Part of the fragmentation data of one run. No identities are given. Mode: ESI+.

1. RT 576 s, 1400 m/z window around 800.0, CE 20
163.0551: I = 100
287.0583: I = 25
287.0696: I = 32
287.0813: I = 44
287.0925: I = 27

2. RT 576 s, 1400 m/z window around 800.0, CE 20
163.0543: I = 100

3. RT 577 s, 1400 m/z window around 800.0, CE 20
163.0567: I = 100

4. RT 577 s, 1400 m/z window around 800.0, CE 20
163.0567: I = 100

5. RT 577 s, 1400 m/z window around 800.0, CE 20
163.0521: I = 100

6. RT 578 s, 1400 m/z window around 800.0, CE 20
163.0542: I = 100

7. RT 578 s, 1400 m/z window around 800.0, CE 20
163.0561: I = 100

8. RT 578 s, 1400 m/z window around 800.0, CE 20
163.0498: I = 100

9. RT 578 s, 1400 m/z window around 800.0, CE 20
289.0779: I = 58
289.0989: I = 100

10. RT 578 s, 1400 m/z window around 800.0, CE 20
163.0497: I = 82
163.0550: I = 100

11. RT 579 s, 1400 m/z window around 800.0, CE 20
163.0500: I = 100
259.1240: I = 63

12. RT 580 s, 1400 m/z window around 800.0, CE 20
163.0540: I = 100

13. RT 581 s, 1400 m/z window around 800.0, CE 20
163.0523: I = 100

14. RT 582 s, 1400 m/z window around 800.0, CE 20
163.0512: I = 100

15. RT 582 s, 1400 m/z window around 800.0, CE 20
163.0496: I = 93
163.0548: I = 100

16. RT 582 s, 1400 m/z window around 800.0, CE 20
163.0524: I = 100

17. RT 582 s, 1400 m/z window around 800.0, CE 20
163.0551: I = 100

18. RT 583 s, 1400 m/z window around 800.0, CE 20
163.0543: I = 100

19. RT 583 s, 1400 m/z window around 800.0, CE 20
163.0543: I = 100
164.0559: I = 24

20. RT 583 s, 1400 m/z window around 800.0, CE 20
163.0531: I = 100

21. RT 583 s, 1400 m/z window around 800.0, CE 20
163.0543: I = 100

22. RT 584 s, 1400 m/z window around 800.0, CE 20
163.0526: I = 100
249.1353: I = 8
317.0902: I = 7

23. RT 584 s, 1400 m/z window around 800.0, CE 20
163.0541: I = 100
164.0577: I = 13
249.1349: I = 17
317.0934: I = 26
318.0915: I = 7
421.1889: I = 6
421.2134: I = 5

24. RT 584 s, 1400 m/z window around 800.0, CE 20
163.0523: I = 100
317.0788: I = 44
317.0950: I = 26
317.1127: I = 12

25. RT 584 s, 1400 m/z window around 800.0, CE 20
163.0531: I = 100
317.0780: I = 41
317.0942: I = 44
317.1063: I = 30
318.0803: I = 6
318.0963: I = 12
421.2094: I = 7
421.2253: I = 5

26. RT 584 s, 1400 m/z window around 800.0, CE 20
163.0539: I = 100
317.0890: I = 73
318.0938: I = 24

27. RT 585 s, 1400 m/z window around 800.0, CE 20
163.0537: I = 76
317.0889: I = 100
318.0610: I = 5
318.0928: I = 16

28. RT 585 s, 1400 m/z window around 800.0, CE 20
163.0523: I = 99
317.0568: I = 12
317.0887: I = 100
317.1374: I = 10
318.0847: I = 21
318.1052: I = 18
318.1161: I = 6

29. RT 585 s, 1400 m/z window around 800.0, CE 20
163.0521: I = 54
163.0647: I = 16
317.0905: I = 100
317.1389: I = 11
318.0781: I = 12
318.1021: I = 16
318.1301: I = 6

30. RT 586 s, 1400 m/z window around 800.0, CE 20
163.0526: I = 57
249.0733: I = 14
249.0801: I = 15
317.0908: I = 100
318.0891: I = 17
318.1100: I = 17
318.1233: I = 3
355.1640: I = 6
355.1841: I = 15
371.1663: I = 14

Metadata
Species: Centella asiatica
Instrument: Waters Synapt-XS
Sample: extract: methanol; treatment: white fluorescent light; callus colour: white; method: HSS T3 C18 reversed phase, positive ESI, Synapt XS; material: callus; sample source: Centella callus
Dataset: Reprogramming the metabolome of Centella asiatica (L.) Urban callus: Profiling of newly synthesized cryptic anthocyanins triggered by LED light exposure
